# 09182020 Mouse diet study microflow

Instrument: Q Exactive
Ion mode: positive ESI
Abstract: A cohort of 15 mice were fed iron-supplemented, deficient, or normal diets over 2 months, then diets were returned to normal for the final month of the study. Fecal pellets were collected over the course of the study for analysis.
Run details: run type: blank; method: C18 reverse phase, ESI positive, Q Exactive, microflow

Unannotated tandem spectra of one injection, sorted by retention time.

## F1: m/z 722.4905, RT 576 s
78.992 13
97.065 15
123.081 21
130.159 24
135.117 17
143.160 14
259.244 14
271.967 15
327.079 120
338.790 16
383.141 257
439.153 12
439.204 538
495.266 999
551.329 574
607.391 678
607.471 11
663.350 28
663.454 410

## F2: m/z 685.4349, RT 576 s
89.060 77
123.042 116
137.058 81
505.673 77
685.434 999

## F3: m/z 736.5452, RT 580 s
97.065 34
97.102 31
123.081 37
130.159 36
262.873 40
327.078 104
383.142 252
439.204 507
453.183 39
495.266 999
549.736 35
551.331 512
605.057 36
607.392 560
663.455 433

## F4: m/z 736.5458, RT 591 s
76.050 36
109.102 35
130.159 111
175.872 44
237.769 35
327.079 79
383.142 225
431.005 46
439.203 492
495.266 999
551.329 648
607.392 778
663.455 670

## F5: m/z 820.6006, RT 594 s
99.081 50
102.092 26
112.902 19
123.041 23
154.916 19
155.107 20
157.170 32
158.055 34
158.118 93
158.154 479
158.190 30
212.221 27
323.128 28
327.079 120
337.135 24
383.141 320
412.806 25
439.203 567
495.266 999
551.329 449
552.330 30
581.518 24
607.392 464
663.454 263
674.333 26
725.415 25

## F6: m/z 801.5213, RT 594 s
95.086 27
121.040 33
123.042 38
123.080 30
127.063 25
138.092 339
138.102 44
139.051 28
139.076 645
139.086 107
139.096 56
139.123 37
147.117 34
241.798 25
327.079 77
342.723 27
347.927 31
383.142 326
439.204 648
453.127 33
495.266 999
503.430 29
551.329 528
607.391 670
657.491 30
663.454 378

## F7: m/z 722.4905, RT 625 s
97.065 17
123.041 14
123.118 12
327.078 93
363.171 11
383.141 254
435.010 11
439.204 489
465.105 12
495.266 999
551.329 506
607.391 595
663.454 366

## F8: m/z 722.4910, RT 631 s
123.042 16
173.215 11
260.918 11
307.109 12
327.077 87
342.693 11
360.735 12
383.141 218
439.203 500
495.266 999
551.244 23
551.328 455
607.391 447
663.453 298

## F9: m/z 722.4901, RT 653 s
89.060 18
118.038 13
123.117 14
130.159 12
147.118 13
261.217 13
327.078 89
383.141 243
438.844 15
439.204 495
477.844 14
495.266 999
551.329 508
598.060 18
607.392 559
663.455 345

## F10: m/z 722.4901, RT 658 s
307.111 13
327.078 120
383.141 321
439.203 588
495.266 999
551.329 454
607.391 488
663.454 315
